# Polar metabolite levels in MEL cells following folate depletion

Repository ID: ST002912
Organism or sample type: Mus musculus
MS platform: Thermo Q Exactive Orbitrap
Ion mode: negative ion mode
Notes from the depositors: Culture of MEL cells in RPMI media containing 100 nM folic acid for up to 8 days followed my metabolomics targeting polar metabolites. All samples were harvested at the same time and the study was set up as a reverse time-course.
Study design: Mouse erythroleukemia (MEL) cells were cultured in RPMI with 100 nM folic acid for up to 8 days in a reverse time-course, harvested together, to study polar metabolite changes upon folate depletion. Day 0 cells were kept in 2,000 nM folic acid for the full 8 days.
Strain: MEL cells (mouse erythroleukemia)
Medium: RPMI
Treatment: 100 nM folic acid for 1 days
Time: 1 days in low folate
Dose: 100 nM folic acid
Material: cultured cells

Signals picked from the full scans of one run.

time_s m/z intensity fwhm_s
101 752.554 8.0e4 27
101 88.063 7.9e4 16
101 441.255 7.7e4 10
101 367.217 7.3e4 11
101 854.600 7.1e4 13
101 90.954 6.8e4 7
101 852.585 6.8e4 11
101 562.523 6.4e4 10
101 88.062 6.1e4 9
101 411.244 6.0e4 7
101 90.953 5.3e4 9
101 419.259 4.9e4 9
103 509.290 2.1e5 14
103 327.234 1.9e5 11
103 689.480 1.8e5 13
103 307.159 1.6e5 13
103 415.345 1.3e5 11
103 673.486 1.2e5 29
103 305.249 1.2e5 16
103 307.265 1.2e5 11
103 305.217 1.1e5 10
103 329.250 1.1e5 9
103 700.534 9.5e4 24
103 295.265 9.0e4 9
103 618.588 8.4e4 14
103 323.170 8.3e4 9
103 698.519 8.0e4 13
103 511.306 8.0e4 11
103 183.012 7.4e4 7
103 327.292 7.3e4 7
103 686.483 5.8e4 10
104 267.234 2.8e5 16
104 303.234 2.6e5 11
104 388.157 2.2e5 17
104 279.164 1.9e5 11
104 291.201 1.7e5 13
104 435.959 1.5e5 9
104 313.276 1.4e5 11
104 329.307 1.3e5 13
104 699.500 1.2e5 10
